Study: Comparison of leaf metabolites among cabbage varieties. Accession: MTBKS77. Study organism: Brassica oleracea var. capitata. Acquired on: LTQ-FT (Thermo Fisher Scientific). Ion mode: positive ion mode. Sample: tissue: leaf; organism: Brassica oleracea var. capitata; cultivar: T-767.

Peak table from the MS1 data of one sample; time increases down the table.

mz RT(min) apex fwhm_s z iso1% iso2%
312.998 5.75 6.6e3 20 - - -
313.992 5.75 3.1e3 45 - - -
818.898 5.79 2.9e3 30 - - -
818.870 5.79 1.8e3 20 - - -
812.405 5.79 1.4e3 11 - - -
834.387 5.79 1.4e3 17 - - -
1103.622 5.79 1.4e3 17 - - -
267.951 5.82 1.2e4 30 - - -
1080.555 5.82 3.2e3 37 - - -
309.004 5.85 1.8e4 30 - - -
984.312 5.85 3.0e3 32 - - -
1217.605 5.85 2.2e3 21 - - -
1115.490 5.97 1.6e3 9 - - -
236.184 6.00 2.5e4 56 - - -
308.997 6.00 3.1e3 24 - - -
1118.656 6.00 2.2e3 34 - - -
821.362 6.00 1.9e3 28 - - -
607.245 6.00 1.7e3 21 - - -
1107.705 6.04 2.1e3 26 - - -
1139.572 6.04 2.0e3 30 - - -
1280.556 6.04 1.8e3 24 - - -
269.948 6.07 2.8e3 8 - - -
540.611 6.21 2.2e4 15 - - -
384.150 6.23 3.3e4 14 - - -
379.038 6.23 2.3e4 14 - - -
203.150 6.25 3.7e4 7 - - -
385.145 6.25 2.0e4 7 - - -
380.022 6.28 7.5e3 16 - - -
249.206 6.30 2.8e4 8 - - -
377.041 6.30 2.3e4 14 - - -
249.206 6.40 3.9e4 5 - - -
723.181 6.40 3.5e4 14 - - -
462.181 6.40 3.3e4 14 - - -
494.138 6.40 2.9e4 16 - - -
476.161 6.40 2.8e4 16 - - -
383.077 6.40 2.5e4 8 - - -
379.038 6.40 2.1e4 6 - - -
446.186 6.42 3.8e4 8 - - -
276.122 6.42 2.7e4 6 - - -
723.162 6.42 2.7e4 16 - - -
1174.408 6.42 2.2e4 8 - - -
487.165 6.45 4.0e4 6 - - -
364.269 6.45 3.5e4 8 - - -
147.076 6.45 3.3e4 24 - - -
684.255 6.45 3.0e4 5 - - -
490.184 6.45 2.9e4 10 - - -
707.221 6.45 2.7e4 12 - - -
377.041 6.48 3.4e4 10 - - -
783.216 6.50 3.5e4 12 - - -
383.077 6.50 2.5e4 8 - - -
738.150 6.50 2.4e4 14 - - -
489.177 6.50 1.8e4 11 - - -
494.147 6.53 3.1e4 20 - - -
236.184 6.53 2.9e4 11 - - -
365.105 6.53 1.7e4 11 - - -
266.232 6.57 2.4e4 8 - - -
415.101 6.57 1.5e4 9 - - -
380.022 6.63 1.2e4 17 - - -
360.156 6.66 2.8e4 20 - - -
266.228 6.66 9.1e3 12 - - -
1139.650 6.68 4.0e4 22 1 72 -
249.206 6.68 3.5e4 31 - - -
441.110 6.68 3.2e4 8 - - -
611.286 6.68 2.6e4 25 - - -
540.612 6.68 1.7e4 11 - - -
147.076 6.71 2.9e4 14 - - -
1103.702 6.71 2.0e4 22 - - -
811.919 6.71 1.4e4 12 - - -
294.264 6.71 1.3e4 12 - - -
147.076 6.73 3.0e4 5 - - -
242.083 6.73 1.9e4 12 - - -
242.089 6.73 1.4e4 11 - - -
371.129 6.73 1.3e4 11 - - -
263.015 6.76 2.8e4 16 - - -
810.398 6.76 2.6e4 18 1 65 -
263.011 6.76 2.0e4 12 - - -
195.088 6.76 1.4e4 9 - - -
376.046 6.76 9.2e3 12 - - -
324.207 6.76 8.5e3 9 - - -
1119.724 6.81 3.8e4 18 - - -
609.270 6.81 3.2e4 22 - - -
810.874 6.81 1.8e4 12 - - -
223.616 6.86 3.5e4 27 - - -
308.088 6.89 3.7e4 16 - - -
308.084 6.93 3.1e4 14 - - -
147.076 7.04 1.9e4 12 - - -
236.184 7.07 2.7e4 12 - - -
266.232 7.07 2.5e4 9 - - -
377.041 7.10 3.9e4 7 - - -
612.207 7.10 2.5e4 24 - - -
249.206 7.16 2.8e4 20 - - -
147.076 7.16 2.3e4 14 - - -
195.087 7.16 1.8e4 14 - - -
540.946 7.19 2.3e4 14 - - -
610.210 7.19 1.7e4 23 - - -
1139.650 7.30 3.1e4 32 1 75 -
469.353 7.30 1.6e4 31 - - -
360.149 7.33 3.7e4 25 - - -
811.401 7.33 2.0e4 43 - - -
539.635 7.33 1.6e4 19 - - -
1124.680 7.33 1.4e4 22 - - -
381.079 7.33 1.3e4 21 - - -
147.076 7.36 2.5e4 14 - - -
539.622 7.39 1.6e4 29 - - -
223.617 7.39 1.1e4 18 - - -
269.813 7.43 2.0e4 22 - - -
381.035 7.43 1.6e4 32 - - -
359.744 7.43 1.4e4 23 - - -
1123.677 7.46 1.6e4 23 - - -
195.087 7.54 1.7e4 23 - - -
224.185 7.54 1.6e4 27 - - -
150.058 7.57 2.2e4 6 - - -
810.899 7.60 3.8e4 41 - - -
359.748 7.60 1.3e4 21 - - -
379.029 7.60 8.3e3 45 - - -
1118.638 7.60 8.0e3 18 - - -
236.184 7.63 3.0e4 42 - - -
539.608 7.63 1.3e4 16 - - -
360.149 7.70 3.6e4 20 - - -
380.022 7.70 1.4e4 127 - - -
378.039 7.75 2.5e4 167 - - -
427.016 7.75 1.8e4 37 - - -
641.269 7.75 1.0e4 34 - - -
426.008 7.75 9.7e3 33 - - -
437.971 7.78 1.7e4 11 - - -
324.207 7.78 9.6e3 50 - - -
611.273 7.78 5.5e3 8 - - -
198.185 7.81 1.2e4 42 - - -
1101.733 7.84 7.5e3 16 - - -
230.990 7.87 1.9e4 23 - - -
195.087 7.87 1.7e4 23 - - -
266.228 7.87 9.4e3 53 - - -
438.980 7.90 2.4e4 10 - - -
1146.752 7.90 8.3e3 14 - - -
810.937 7.90 7.8e3 28 - - -
224.185 7.93 1.4e4 34 - - -
906.929 7.93 1.4e4 38 - - -
437.978 7.93 4.9e3 12 - - -
249.206 7.98 2.4e4 18 - - -
210.062 7.98 8.0e3 14 - - -
402.087 8.01 2.9e4 21 - - -
210.059 8.01 1.8e4 28 - - -
540.945 8.01 1.5e4 16 - - -
210.058 8.01 1.4e4 42 - - -
619.043 8.07 1.3e4 42 - - -
438.980 8.10 3.5e4 21 - - -
195.087 8.10 1.7e4 17 - - -
437.960 8.14 6.6e3 39 - - -
625.275 8.17 1.5e4 32 - - -
310.113 8.17 1.3e4 28 - - -
249.201 8.17 6.2e3 23 - - -
409.019 8.21 4.0e4 36 - - -
159.113 8.21 1.8e4 17 - - -
906.427 8.21 1.5e4 46 - - -
618.035 8.21 1.4e4 26 - - -
610.295 8.21 1.0e4 34 - - -
267.236 8.21 7.6e3 28 - - -
438.968 8.21 5.6e3 16 - - -
540.611 8.24 2.4e4 21 - - -
360.150 8.24 2.0e4 40 - - -
391.284 8.28 1.3e4 58 - - -
308.000 8.28 9.4e3 16 - - -
223.614 8.28 8.8e3 53 - - -
380.036 8.28 7.2e3 10 - - -
308.091 8.31 1.2e4 21 - - -
376.046 8.31 1.0e4 132 - - -
811.903 8.31 9.3e3 14 - - -
143.118 8.31 9.3e3 14 - - -
409.008 8.31 6.1e3 31 - - -
379.967 8.34 1.6e4 18 - - -
309.997 8.34 8.9e3 34 - - -
438.974 8.34 8.5e3 16 - - -
172.133 8.34 5.5e3 36 - - -
249.206 8.37 2.7e4 26 - - -
230.990 8.37 1.0e4 22 - - -
210.062 8.37 9.2e3 11 - - -
381.035 8.40 1.7e4 113 - - -
329.006 8.40 1.4e4 26 - - -
324.207 8.40 8.8e3 23 - - -
195.087 8.45 1.5e4 18 - - -
382.029 8.45 1.4e4 41 - - -
441.065 8.45 7.7e3 23 - - -
159.113 8.48 2.7e4 40 - - -
810.436 8.48 1.3e4 98 - - -
1119.648 8.48 7.3e3 82 - - -
294.263 8.51 1.0e4 15 - - -
441.066 8.58 1.2e4 11 - - -
540.611 8.61 2.9e4 16 3 91 -
269.813 8.61 1.2e4 69 - - -
269.809 8.61 1.1e4 15 - - -
223.605 8.61 6.4e3 28 - - -
359.750 8.66 1.3e4 82 - - -
210.061 8.70 2.2e4 40 - - -
1123.675 8.73 1.4e4 22 - - -
541.280 8.73 1.1e4 33 - - -
294.264 8.73 9.1e3 8 - - -
310.113 8.73 7.6e3 15 - - -
540.611 8.77 3.1e4 125 - - -
539.619 8.77 1.4e4 32 - - -
324.207 8.77 1.1e4 13 - - -
539.625 8.80 1.3e4 37 - - -
441.066 8.83 1.7e4 17 - - -
359.745 8.83 1.1e4 74 - - -
198.185 8.88 1.6e4 15 - - -
610.294 8.88 1.0e4 35 - - -
610.210 8.92 1.2e4 68 - - -
818.911 8.92 1.0e4 22 - - -
309.997 8.92 8.2e3 50 - - -
249.206 8.95 2.1e4 24 - - -
308.091 8.95 2.0e4 30 - - -
223.612 8.98 8.6e3 21 - - -
641.270 9.02 1.0e4 13 - - -
812.417 9.05 1.3e4 9 - - -
171.076 9.10 1.2e4 26 - - -
377.068 9.10 1.1e4 22 - - -
224.011 9.10 6.7e3 17 - - -
195.087 9.14 1.6e4 13 - - -
266.232 9.17 4.1e4 63 - - -
236.184 9.17 2.9e4 13 - - -
818.411 9.21 1.2e4 47 - - -
612.207 9.24 1.8e4 84 - - -
1101.762 9.24 5.8e3 11 - - -
249.206 9.27 1.9e4 11 - - -
198.185 9.27 1.1e4 11 - - -
224.185 9.32 1.2e4 28 - - -
236.184 9.36 2.4e4 13 - - -
324.206 9.36 1.1e4 22 - - -
269.810 9.36 9.5e3 60 - - -
249.202 9.36 5.3e3 48 - - -
171.076 9.39 1.4e4 22 - - -
810.937 9.39 9.5e3 107 - - -
469.353 9.42 2.6e4 66 - - -
469.339 9.42 6.5e3 21 - - -
1120.726 9.46 2.3e4 82 - - -
539.612 9.46 9.8e3 42 - - -
391.283 9.49 8.5e3 18 - - -
195.087 9.54 1.7e4 9 - - -
198.185 9.54 8.3e3 26 - - -
236.184 9.57 2.8e4 9 - - -
1147.755 9.61 1.2e4 69 - - -
812.417 9.61 1.1e4 15 - - -
308.000 9.61 1.1e4 22 - - -
539.604 9.61 1.0e4 21 - - -
381.035 9.64 1.4e4 40 - - -
198.185 9.64 1.1e4 35 - - -
811.901 9.68 9.2e3 48 - - -
236.184 9.71 2.6e4 37 - - -
818.912 9.71 1.1e4 24 - - -
324.207 9.71 9.1e3 24 - - -
224.011 9.76 7.7e3 28 - - -
551.350 9.79 1.9e4 17 - - -
195.088 9.82 1.8e4 21 - - -
539.627 9.86 1.3e4 44 - - -
359.754 9.86 1.0e4 31 - - -
308.000 9.86 8.1e3 26 - - -
269.813 9.86 8.1e3 13 - - -
1118.768 9.86 5.4e3 10 - - -
811.400 9.89 1.3e4 35 - - -
195.088 9.89 1.0e4 11 - - -
469.353 9.92 2.3e4 23 - - -
1146.751 9.92 1.3e4 66 - - -
1102.623 9.92 9.1e3 60 - - -
1119.648 9.92 7.0e3 31 - - -
309.997 9.92 6.7e3 22 - - -
382.029 10.01 1.2e4 12 - - -
818.410 10.04 1.4e4 35 - - -
249.206 10.10 2.0e4 22 - - -
324.206 10.10 1.2e4 21 - - -
171.076 10.10 1.1e4 11 - - -
540.946 10.13 2.2e4 31 - - -
329.006 10.15 1.3e4 9 - - -
409.008 10.15 1.2e4 14 - - -
601.045 10.20 2.2e4 14 - - -
402.077 10.20 1.5e4 11 - - -
322.076 10.20 1.4e4 14 - - -
811.902 10.20 8.1e3 16 - - -
210.059 10.22 4.1e4 12 - - -
210.058 10.22 3.3e4 11 - - -
266.232 10.22 2.6e4 11 - - -
631.007 10.22 2.5e4 12 - - -
409.015 10.22 2.1e4 16 - - -
249.206 10.22 2.1e4 10 - - -
599.057 10.22 1.8e4 11 - - -
381.035 10.22 1.6e4 11 - - -
437.960 10.22 1.6e4 12 - - -
437.981 10.22 6.4e3 14 - - -
906.427 10.25 2.0e4 23 2 75 -
619.056 10.25 1.2e4 9 - - -
162.076 10.25 1.1e4 12 - - -
438.969 10.25 9.9e3 12 - - -
282.279 10.25 9.2e3 21 - - -
906.380 10.25 5.0e3 9 - - -
236.184 10.28 2.9e4 18 - - -
647.025 10.28 1.6e4 11 - - -
223.608 10.30 9.8e3 23 - - -
223.603 10.33 6.3e3 12 - - -
195.087 10.36 1.5e4 19 - - -
391.284 10.36 1.4e4 52 - - -
324.207 10.36 1.1e4 23 - - -
308.000 10.36 9.4e3 14 - - -
207.159 10.36 9.3e3 19 - - -
378.039 10.39 2.3e4 115 - - -
329.006 10.39 1.4e4 15 - - -
818.914 10.39 1.0e4 13 - - -
224.185 10.44 1.1e4 9 - - -
198.185 10.44 9.4e3 18 - - -
380.037 10.44 8.6e3 79 - - -
469.352 10.47 1.6e4 9 - - -
551.351 10.53 1.7e4 11 - - -
391.283 10.53 8.0e3 8 - - -
811.875 10.53 5.7e3 37 - - -
266.232 10.57 3.6e4 85 - - -
249.206 10.57 1.9e4 66 - - -
198.185 10.57 1.0e4 33 - - -
332.133 10.60 1.9e4 11 - - -
195.087 10.60 1.4e4 14 - - -
236.184 10.63 3.1e4 26 - - -
381.035 10.63 1.8e4 37 - - -
551.853 10.63 1.1e4 33 - - -
294.263 10.63 9.8e3 35 - - -
268.061 10.63 7.8e3 15 - - -
332.134 10.68 3.1e4 11 - - -
1147.755 10.68 1.3e4 77 - - -
391.284 10.68 1.1e4 46 - - -
1104.702 10.68 7.5e3 25 - - -
171.076 10.71 2.1e4 8 - - -
195.085 10.71 4.0e3 18 - - -
171.076 10.74 2.8e4 15 - - -
259.091 10.74 1.8e4 14 - - -
143.118 10.74 8.4e3 57 - - -
811.439 10.74 4.6e3 32 - - -
223.610 10.77 1.1e4 28 - - -
1123.675 10.82 1.3e4 58 - - -
308.000 10.82 8.9e3 54 - - -
259.088 10.85 1.0e4 10 - - -
641.269 10.85 9.0e3 56 - - -
195.087 10.91 1.3e4 19 - - -
171.078 10.91 3.7e3 12 - - -
236.184 10.94 2.8e4 14 - - -
223.607 10.94 8.9e3 30 - - -
1119.644 10.94 8.3e3 32 - - -
308.269 10.98 1.3e4 33 - - -
818.411 10.98 1.3e4 51 2 76 -
470.356 11.01 1.4e4 83 - - -
611.262 11.06 6.6e3 10 - - -
266.235 11.06 4.5e3 27 - - -
195.087 11.12 1.8e4 8 - - -
294.264 11.12 1.1e4 27 - - -
198.185 11.12 1.0e4 12 - - -
609.234 11.12 5.4e3 16 - - -
1119.766 11.12 5.0e3 12 - - -
381.035 11.15 1.5e4 60 - - -
469.353 11.18 3.4e4 68 - - -
551.351 11.18 2.4e4 25 2 47 -
307.081 11.18 1.8e4 21 - - -
307.077 11.18 9.5e3 17 - - -
613.158 11.21 2.7e4 16 - - -
235.183 11.21 1.5e4 25 - - -
195.087 11.21 1.5e4 9 - - -
224.185 11.21 1.2e4 45 - - -
324.207 11.21 9.3e3 13 - - -
172.132 11.21 5.3e3 15 - - -
268.061 11.25 9.5e3 40 - - -
810.453 11.25 5.9e3 35 2 97 -
236.184 11.30 2.9e4 25 - - -
182.081 11.30 1.1e4 29 - - -
198.185 11.33 1.1e4 13 - - -
223.107 11.36 1.2e4 31 - - -
224.011 11.36 7.2e3 13 - - -
540.611 11.43 3.5e4 31 - - -
249.206 11.43 1.8e4 11 - - -
1118.644 11.43 1.0e4 33 1 58 -
198.185 11.46 1.3e4 16 - - -
143.118 11.46 6.3e3 31 - - -
540.946 11.54 2.4e4 62 - - -
223.107 11.54 1.6e4 15 - - -
294.263 11.54 9.4e3 16 - - -
469.340 11.54 5.8e3 44 - - -
236.184 11.57 2.8e4 20 - - -
1124.679 11.57 1.4e4 31 - - -
274.006 11.57 7.2e3 37 - - -
173.129 11.61 1.1e4 14 - - -
263.142 11.64 2.6e4 8 - - -
182.081 11.64 2.6e4 21 - - -
753.065 11.64 1.5e4 28 - - -
308.269 11.64 9.9e3 29 - - -
173.126 11.67 2.6e4 16 - - -
1232.787 11.67 2.5e4 16 - - -
132.102 11.67 2.1e4 12 - - -
380.300 11.70 1.9e4 10 - - -
249.206 11.75 1.9e4 16 - - -
810.435 11.75 1.6e4 24 - - -
812.417 11.75 1.2e4 25 - - -
236.184 11.84 3.1e4 21 - - -
379.038 11.87 3.9e4 12 - - -
266.232 11.91 2.9e4 14 - - -
469.353 11.91 2.8e4 10 - - -
1146.751 11.94 2.0e4 14 - - -
249.206 11.94 1.6e4 12 - - -
379.037 12.07 3.4e4 8 - - -
